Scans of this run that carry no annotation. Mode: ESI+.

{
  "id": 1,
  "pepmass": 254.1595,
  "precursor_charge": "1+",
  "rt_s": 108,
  "mz": [52.078, 73.103, 119.127, 154.123, 161.096, 163.922, 169.077, 171.993, 190.121, 208.133, 236.091, 236.128, 236.165, 237.284],
  "ab": [62, 60, 45, 87, 64, 47, 38, 43, 76, 61, 89, 100, 46, 43]
}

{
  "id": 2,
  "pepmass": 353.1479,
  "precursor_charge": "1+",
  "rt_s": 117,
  "mz": [109.064, 122.070, 123.079, 151.027, 189.042, 191.059, 207.053, 209.070, 219.054, 237.064, 289.114, 317.109, 321.107, 335.122],
  "ab": [3, 4, 6, 5, 6, 46, 5, 30, 100, 37, 4, 5, 6, 7]
}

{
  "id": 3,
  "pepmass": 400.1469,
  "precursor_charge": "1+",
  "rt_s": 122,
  "mz": [115.020, 118.031, 120.046, 122.071, 123.078, 124.085, 139.096, 167.091, 241.111, 400.146],
  "ab": [8, 5, 8, 100, 8, 5, 4, 8, 25, 14]
}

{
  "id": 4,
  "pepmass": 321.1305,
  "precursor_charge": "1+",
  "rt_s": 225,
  "mz": [163.027, 201.089, 207.053, 229.085, 233.068, 251.078, 275.100, 275.138, 277.095, 277.118, 293.110, 303.096, 303.140, 321.133],
  "ab": [8, 11, 30, 8, 30, 27, 11, 10, 40, 9, 11, 11, 100, 100]
}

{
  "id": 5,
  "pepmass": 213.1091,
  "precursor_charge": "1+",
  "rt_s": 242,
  "mz": [85.886, 94.065, 102.867, 119.060, 120.064, 149.058, 157.101, 185.096, 185.131, 195.080, 195.116, 196.012, 196.096, 213.108],
  "ab": [2, 1, 1, 1, 1, 2, 3, 3, 2, 3, 2, 1, 2, 100]
}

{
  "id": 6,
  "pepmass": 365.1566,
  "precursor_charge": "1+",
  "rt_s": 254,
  "mz": [148.893, 207.052, 227.108, 233.068, 251.078, 273.114, 277.095, 287.065, 301.116, 319.122, 321.122, 347.121, 347.166, 365.154],
  "ab": [3, 4, 4, 9, 7, 5, 8, 4, 3, 3, 10, 6, 42, 100]
}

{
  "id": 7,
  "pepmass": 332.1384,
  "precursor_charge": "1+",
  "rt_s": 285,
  "mz": [86.096, 97.005, 177.067, 215.129, 287.080, 332.143],
  "ab": [4, 4, 100, 3, 47, 3]
}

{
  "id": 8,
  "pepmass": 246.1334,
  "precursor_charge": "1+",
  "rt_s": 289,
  "mz": [53.052, 57.069, 92.866, 138.825, 148.158, 165.090, 174.054, 180.075, 200.070, 201.238, 218.080, 218.117],
  "ab": [37, 38, 45, 46, 44, 70, 46, 52, 47, 53, 100, 76]
}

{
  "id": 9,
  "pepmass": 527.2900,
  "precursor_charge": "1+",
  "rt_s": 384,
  "mz": [526.290, 527.292],
  "ab": [30, 100]
}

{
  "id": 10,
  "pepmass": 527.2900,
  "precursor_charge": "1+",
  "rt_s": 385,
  "mz": [526.290, 527.292],
  "ab": [33, 100]
}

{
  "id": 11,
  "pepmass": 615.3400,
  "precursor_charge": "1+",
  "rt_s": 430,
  "mz": [614.343, 615.345],
  "ab": [16, 100]
}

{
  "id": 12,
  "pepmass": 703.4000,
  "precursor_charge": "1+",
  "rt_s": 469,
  "mz": [315.148, 513.532, 703.397],
  "ab": [1, 1, 100]
}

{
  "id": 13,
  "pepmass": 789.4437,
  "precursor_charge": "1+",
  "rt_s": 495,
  "mz": [789.444],
  "ab": [100]
}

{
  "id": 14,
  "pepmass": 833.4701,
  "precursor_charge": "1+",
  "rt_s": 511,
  "mz": [267.710, 833.470],
  "ab": [1, 100]
}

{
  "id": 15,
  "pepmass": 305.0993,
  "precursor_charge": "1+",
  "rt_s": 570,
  "mz": [71.016, 84.080, 135.080, 159.001, 187.112, 203.107, 218.178, 227.142, 231.138, 247.131, 259.169, 264.159, 287.163, 305.099],
  "ab": [4, 7, 7, 4, 9, 8, 4, 7, 5, 5, 5, 5, 8, 100]
}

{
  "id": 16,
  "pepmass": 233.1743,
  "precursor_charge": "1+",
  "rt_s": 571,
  "mz": [133.100, 145.100, 159.079, 159.116, 173.094, 173.130, 175.110, 187.073, 187.109, 187.146, 191.106, 205.118, 215.104, 215.141],
  "ab": [42, 80, 52, 70, 79, 100, 55, 49, 66, 66, 49, 59, 63, 100]
}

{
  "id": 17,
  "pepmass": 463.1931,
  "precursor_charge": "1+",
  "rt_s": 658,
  "mz": [129.052, 171.172, 178.793, 230.063, 273.788, 285.012, 329.660, 347.107, 375.142, 387.453, 404.057, 407.186, 445.276, 463.193],
  "ab": [4, 2, 2, 2, 2, 2, 2, 2, 6, 2, 2, 2, 11, 100]
}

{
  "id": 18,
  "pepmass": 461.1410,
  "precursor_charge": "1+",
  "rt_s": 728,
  "mz": [141.090, 149.022, 193.048, 217.085, 251.016, 255.085, 257.186, 323.148, 323.228, 345.131, 363.069, 363.140, 389.250, 461.135],
  "ab": [9, 6, 12, 10, 8, 10, 11, 24, 5, 12, 9, 100, 87, 61]
}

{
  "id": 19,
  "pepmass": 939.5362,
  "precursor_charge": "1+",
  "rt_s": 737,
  "mz": [368.142, 453.268, 454.271, 566.351, 567.358, 594.303, 597.323, 681.369, 727.365, 728.364, 780.428, 826.438, 827.437, 939.523],
  "ab": [24, 90, 32, 84, 30, 23, 25, 29, 60, 35, 38, 100, 65, 95]
}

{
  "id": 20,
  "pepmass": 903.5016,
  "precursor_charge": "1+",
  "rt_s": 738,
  "mz": [86.096, 98.119, 159.111, 187.106, 188.091, 216.086, 240.132, 273.108, 314.131, 332.146, 342.129, 360.139, 427.214, 455.210],
  "ab": [21, 5, 9, 7, 38, 53, 12, 43, 6, 22, 100, 44, 6, 13]
}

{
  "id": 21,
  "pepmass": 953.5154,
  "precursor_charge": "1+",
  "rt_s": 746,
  "mz": [382.157, 410.151, 453.268, 495.242, 566.353, 608.328, 695.358, 723.351, 741.363, 742.365, 794.430, 840.430, 841.433, 953.515],
  "ab": [32, 29, 84, 58, 65, 29, 25, 27, 67, 32, 29, 100, 56, 88]
}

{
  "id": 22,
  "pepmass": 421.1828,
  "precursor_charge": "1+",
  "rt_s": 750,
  "mz": [78.995, 115.841, 115.949, 120.041, 131.117, 147.171, 149.023, 149.982, 170.008, 245.941, 255.155, 305.060, 305.097, 421.185],
  "ab": [4, 2, 2, 2, 4, 3, 10, 3, 3, 2, 7, 28, 69, 100]
}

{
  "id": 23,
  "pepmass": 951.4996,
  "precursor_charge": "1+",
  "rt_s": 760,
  "mz": [283.722, 376.139, 380.140, 453.267, 464.284, 493.224, 566.354, 579.308, 597.320, 598.972, 650.381, 678.377, 696.387, 809.472],
  "ab": [6, 7, 6, 19, 10, 8, 19, 7, 41, 8, 23, 9, 78, 100]
}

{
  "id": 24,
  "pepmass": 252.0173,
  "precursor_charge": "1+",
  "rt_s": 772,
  "mz": [229.001, 230.998, 247.011, 249.009],
  "ab": [100, 14, 31, 18]
}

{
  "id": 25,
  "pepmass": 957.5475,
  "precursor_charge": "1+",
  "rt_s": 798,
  "mz": [86.096, 159.113, 173.128, 201.123, 212.139, 224.127, 240.135, 242.138, 258.144, 270.133, 327.154, 386.192, 396.176, 414.185],
  "ab": [12, 5, 4, 6, 4, 4, 12, 100, 4, 90, 34, 8, 29, 13]
}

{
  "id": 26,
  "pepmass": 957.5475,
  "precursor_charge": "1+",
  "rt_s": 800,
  "mz": [86.096, 159.111, 224.127, 240.132, 242.138, 258.143, 270.133, 300.354, 327.154, 386.188, 396.176, 414.185, 509.262],
  "ab": [12, 6, 6, 9, 100, 3, 82, 3, 30, 7, 28, 11, 3]
}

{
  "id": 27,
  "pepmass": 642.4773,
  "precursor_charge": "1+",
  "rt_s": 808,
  "mz": [89.059, 112.075, 220.154, 226.252, 242.247, 254.246, 264.180, 308.205, 374.326, 386.326, 388.342, 418.352, 462.378, 642.478],
  "ab": [30, 12, 11, 9, 18, 10, 10, 9, 98, 10, 12, 100, 70, 86]
}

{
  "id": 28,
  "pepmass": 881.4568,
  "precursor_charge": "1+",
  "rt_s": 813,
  "mz": [340.181, 379.191, 453.266, 492.277, 566.352, 579.307, 607.305, 625.313, 660.362, 678.374, 706.375, 724.383, 819.460, 837.463],
  "ab": [22, 23, 43, 30, 32, 30, 59, 100, 16, 26, 38, 84, 34, 41]
}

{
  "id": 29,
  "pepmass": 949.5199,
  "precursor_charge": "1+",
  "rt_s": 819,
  "mz": [354.198, 364.148, 392.141, 467.282, 477.227, 580.366, 590.309, 705.341, 723.351, 790.436, 818.424, 836.434, 837.435, 949.518],
  "ab": [21, 39, 26, 52, 46, 41, 36, 23, 76, 30, 18, 100, 20, 75]
}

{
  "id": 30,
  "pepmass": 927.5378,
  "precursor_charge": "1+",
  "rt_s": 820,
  "mz": [86.096, 123.875, 198.111, 226.107, 283.129, 340.836, 342.165, 352.150, 370.159, 437.239, 528.943, 532.523, 572.468, 717.862],
  "ab": [21, 9, 49, 58, 44, 8, 33, 100, 29, 13, 7, 8, 8, 8]
}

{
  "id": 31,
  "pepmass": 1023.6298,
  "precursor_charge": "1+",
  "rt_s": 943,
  "mz": [452.269, 453.268, 454.267, 565.358, 566.351, 567.350, 811.472, 812.474, 864.537, 865.528, 910.543, 911.548, 1005.593, 1023.638],
  "ab": [24, 81, 35, 42, 82, 37, 43, 46, 26, 24, 100, 96, 24, 80]
}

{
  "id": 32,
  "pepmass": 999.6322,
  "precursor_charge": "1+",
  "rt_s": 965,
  "mz": [70.924, 86.096, 109.914, 212.165, 240.134, 266.211, 284.221, 312.216, 351.228, 369.238, 438.259, 456.268, 518.244, 607.466],
  "ab": [7, 27, 7, 25, 18, 81, 71, 100, 12, 12, 12, 6, 7, 7]
}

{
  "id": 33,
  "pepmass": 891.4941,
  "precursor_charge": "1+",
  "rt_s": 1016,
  "mz": [264.130, 352.200, 380.194, 398.205, 402.210, 403.193, 474.268, 491.263, 502.261, 509.270, 511.289, 621.332, 760.400, 778.408],
  "ab": [11, 9, 29, 28, 11, 26, 100, 9, 8, 10, 24, 14, 15, 15]
}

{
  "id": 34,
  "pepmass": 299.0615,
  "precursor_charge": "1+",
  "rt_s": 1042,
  "mz": [59.973, 70.052, 77.050, 116.940, 122.922, 127.120, 176.030, 181.226, 211.148, 225.243, 262.899],
  "ab": [71, 80, 86, 83, 77, 78, 87, 100, 87, 76, 87]
}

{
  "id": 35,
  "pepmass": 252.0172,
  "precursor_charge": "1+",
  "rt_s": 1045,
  "mz": [65.971, 84.017, 89.060, 100.001, 130.866, 132.089, 203.128, 222.254, 228.999, 229.019, 247.011],
  "ab": [19, 20, 23, 22, 22, 22, 25, 24, 100, 33, 41]
}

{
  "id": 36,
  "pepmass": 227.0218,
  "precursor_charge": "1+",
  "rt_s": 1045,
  "mz": [54.998, 58.993, 100.112, 115.866, 118.044, 149.029, 185.051, 185.130, 199.147, 209.165],
  "ab": [4, 4, 100, 4, 4, 5, 5, 10, 5, 37]
}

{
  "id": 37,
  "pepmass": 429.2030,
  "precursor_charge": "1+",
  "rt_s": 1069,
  "mz": [83.049, 143.069, 175.015, 221.116, 231.077, 275.067, 331.130, 373.139, 387.194],
  "ab": [6, 5, 13, 3, 4, 15, 100, 4, 3]
}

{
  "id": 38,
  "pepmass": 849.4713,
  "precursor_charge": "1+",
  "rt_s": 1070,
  "mz": [253.128, 330.175, 361.174, 380.193, 398.204, 432.246, 460.238, 478.247, 511.289, 579.316, 590.330, 718.368, 736.386, 849.464],
  "ab": [11, 10, 17, 28, 31, 100, 10, 9, 23, 23, 9, 17, 30, 10]
}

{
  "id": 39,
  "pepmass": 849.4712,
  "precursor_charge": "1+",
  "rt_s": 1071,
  "mz": [352.198, 360.188, 361.171, 380.194, 398.202, 432.246, 511.288, 579.314, 590.328, 634.314, 692.397, 718.376, 736.392, 849.467],
  "ab": [10, 8, 13, 34, 30, 100, 29, 28, 8, 12, 8, 17, 20, 9]
}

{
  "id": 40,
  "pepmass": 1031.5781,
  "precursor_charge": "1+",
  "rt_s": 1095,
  "mz": [304.200, 333.142, 380.194, 398.205, 404.215, 405.222, 443.262, 511.290, 514.337, 543.278, 590.331, 608.343, 614.350, 900.486],
  "ab": [25, 49, 37, 38, 48, 42, 65, 52, 39, 100, 33, 24, 80, 26]
}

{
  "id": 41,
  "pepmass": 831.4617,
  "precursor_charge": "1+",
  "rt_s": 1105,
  "mz": [342.177, 343.162, 352.199, 354.215, 380.193, 398.203, 414.236, 442.229, 511.286, 561.301, 607.307, 674.386, 700.366, 718.378],
  "ab": [7, 14, 6, 11, 28, 29, 100, 6, 20, 21, 12, 7, 12, 19]
}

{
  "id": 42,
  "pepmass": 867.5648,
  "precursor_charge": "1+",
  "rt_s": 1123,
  "mz": [116.930, 117.011, 161.046, 202.948, 299.877, 385.217, 408.242, 443.261, 539.285, 721.285, 742.725, 795.544, 796.549, 867.563],
  "ab": [7, 5, 5, 6, 6, 8, 5, 10, 5, 5, 5, 100, 9, 79]
}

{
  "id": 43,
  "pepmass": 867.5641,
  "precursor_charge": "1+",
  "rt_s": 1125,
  "mz": [72.989, 172.927, 197.828, 206.178, 237.838, 427.936, 443.253, 520.393, 552.159, 686.590, 782.814, 795.543, 796.548, 867.566],
  "ab": [5, 6, 6, 5, 5, 5, 6, 5, 5, 5, 5, 100, 13, 88]
}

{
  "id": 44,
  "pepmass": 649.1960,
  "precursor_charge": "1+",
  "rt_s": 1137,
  "mz": [139.071, 155.066, 185.015, 213.108, 255.154, 271.150, 360.205, 387.234, 429.281, 465.254, 485.304, 487.323, 557.188, 649.193],
  "ab": [11, 9, 4, 6, 6, 9, 4, 7, 15, 7, 7, 100, 4, 11]
}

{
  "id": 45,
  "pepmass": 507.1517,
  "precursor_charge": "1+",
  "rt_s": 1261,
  "mz": [130.077, 158.071, 194.108, 196.995, 218.980, 220.123, 232.122, 236.990, 237.126, 265.121, 297.027, 312.152, 323.041, 419.063],
  "ab": [19, 12, 11, 43, 19, 23, 11, 100, 14, 38, 11, 16, 13, 7]
}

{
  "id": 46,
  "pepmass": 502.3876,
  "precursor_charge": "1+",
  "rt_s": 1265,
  "mz": [57.069, 151.146, 167.142, 195.137, 243.136, 297.182, 326.184, 327.195, 353.246, 383.255, 439.319],
  "ab": [6, 4, 3, 11, 4, 4, 5, 8, 100, 3, 72]
}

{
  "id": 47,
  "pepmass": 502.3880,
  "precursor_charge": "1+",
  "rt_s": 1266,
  "mz": [57.070, 109.101, 151.148, 167.055, 195.137, 243.137, 297.184, 299.061, 326.188, 327.195, 344.977, 353.247, 383.257, 439.319],
  "ab": [5, 3, 4, 6, 10, 3, 4, 7, 4, 7, 4, 100, 4, 73]
}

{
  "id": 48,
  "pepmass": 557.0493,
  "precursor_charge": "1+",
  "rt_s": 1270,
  "mz": [91.054, 165.069, 179.085, 193.100, 194.108, 196.995, 198.993, 222.103, 273.027, 275.025, 283.132, 338.129, 339.136, 395.200],
  "ab": [12, 23, 26, 24, 96, 99, 100, 17, 42, 37, 33, 13, 26, 15]
}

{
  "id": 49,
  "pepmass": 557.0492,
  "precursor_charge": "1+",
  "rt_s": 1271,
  "mz": [165.070, 179.085, 193.101, 194.108, 196.995, 198.993, 219.116, 222.103, 273.027, 275.024, 283.132, 338.130, 339.137, 395.200],
  "ab": [21, 24, 29, 100, 93, 90, 13, 15, 38, 38, 38, 17, 22, 16]
}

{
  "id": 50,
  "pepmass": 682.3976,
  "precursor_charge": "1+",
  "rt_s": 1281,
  "mz": [160.014, 165.030, 239.081, 241.061, 297.123, 353.187, 434.490, 469.151, 525.213, 581.274],
  "ab": [5, 32, 5, 11, 24, 100, 3, 6, 13, 14]
}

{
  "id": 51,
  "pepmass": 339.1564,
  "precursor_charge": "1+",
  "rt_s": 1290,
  "mz": [74.990, 142.938, 149.131, 160.948, 256.913],
  "ab": [4, 100, 3, 5, 3]
}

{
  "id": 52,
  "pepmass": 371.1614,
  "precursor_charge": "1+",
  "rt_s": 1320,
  "mz": [66.888, 76.925, 79.967, 102.132, 153.130, 238.915, 265.771, 293.120, 293.150, 338.046, 371.163],
  "ab": [6, 4, 4, 5, 5, 5, 4, 4, 5, 4, 100]
}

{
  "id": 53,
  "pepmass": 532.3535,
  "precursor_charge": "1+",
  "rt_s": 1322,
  "mz": [54.995, 69.061, 84.098, 104.999, 113.061, 231.280, 241.112, 319.108, 320.014, 360.038, 375.171, 409.424, 431.230, 513.138],
  "ab": [5, 5, 5, 10, 5, 5, 5, 34, 5, 7, 100, 5, 13, 5]
}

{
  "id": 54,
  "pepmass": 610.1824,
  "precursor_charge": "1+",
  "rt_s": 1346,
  "mz": [91.057, 114.073, 149.044, 167.055, 221.083, 239.095, 268.978, 285.009, 286.989, 299.061, 303.020, 344.978, 355.069, 418.994],
  "ab": [97, 25, 21, 57, 21, 90, 34, 81, 13, 100, 48, 19, 66, 34]
}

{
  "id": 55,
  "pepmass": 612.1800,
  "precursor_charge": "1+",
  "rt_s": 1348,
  "mz": [91.057, 114.073, 167.055, 239.095, 241.090, 268.975, 285.009, 287.011, 299.061, 301.060, 303.019, 305.014, 357.067, 420.993],
  "ab": [100, 28, 36, 61, 23, 19, 44, 31, 56, 39, 28, 21, 40, 25]
}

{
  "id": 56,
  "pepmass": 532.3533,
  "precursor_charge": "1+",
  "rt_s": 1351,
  "mz": [319.108, 375.171, 431.233],
  "ab": [27, 100, 10]
}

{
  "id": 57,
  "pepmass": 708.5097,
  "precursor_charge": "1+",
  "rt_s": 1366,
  "mz": [383.139, 439.202, 495.264, 551.327],
  "ab": [6, 34, 100, 22]
}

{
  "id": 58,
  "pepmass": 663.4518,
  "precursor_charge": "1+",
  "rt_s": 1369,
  "mz": [327.077, 383.140, 439.202, 495.265, 551.328],
  "ab": [4, 28, 78, 100, 6]
}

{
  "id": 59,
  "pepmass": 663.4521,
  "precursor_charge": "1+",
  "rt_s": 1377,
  "mz": [327.079, 383.140, 439.202, 495.264, 551.330],
  "ab": [3, 26, 76, 100, 7]
}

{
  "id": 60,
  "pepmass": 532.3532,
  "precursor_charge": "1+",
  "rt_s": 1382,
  "mz": [94.064, 104.999, 226.034, 252.230, 262.252, 280.261, 313.900, 319.109, 375.171, 396.901, 431.232, 448.360, 468.453],
  "ab": [5, 6, 3, 6, 44, 10, 5, 32, 100, 3, 13, 3, 5]
}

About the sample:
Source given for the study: environmental samples
Acquired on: Q Exactive
Preparation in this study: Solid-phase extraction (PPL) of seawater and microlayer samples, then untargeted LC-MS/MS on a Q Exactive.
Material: sea surface microlayer
Setting: seaspray mesocosm
Extract: solid-phase extraction (PPL)
Project: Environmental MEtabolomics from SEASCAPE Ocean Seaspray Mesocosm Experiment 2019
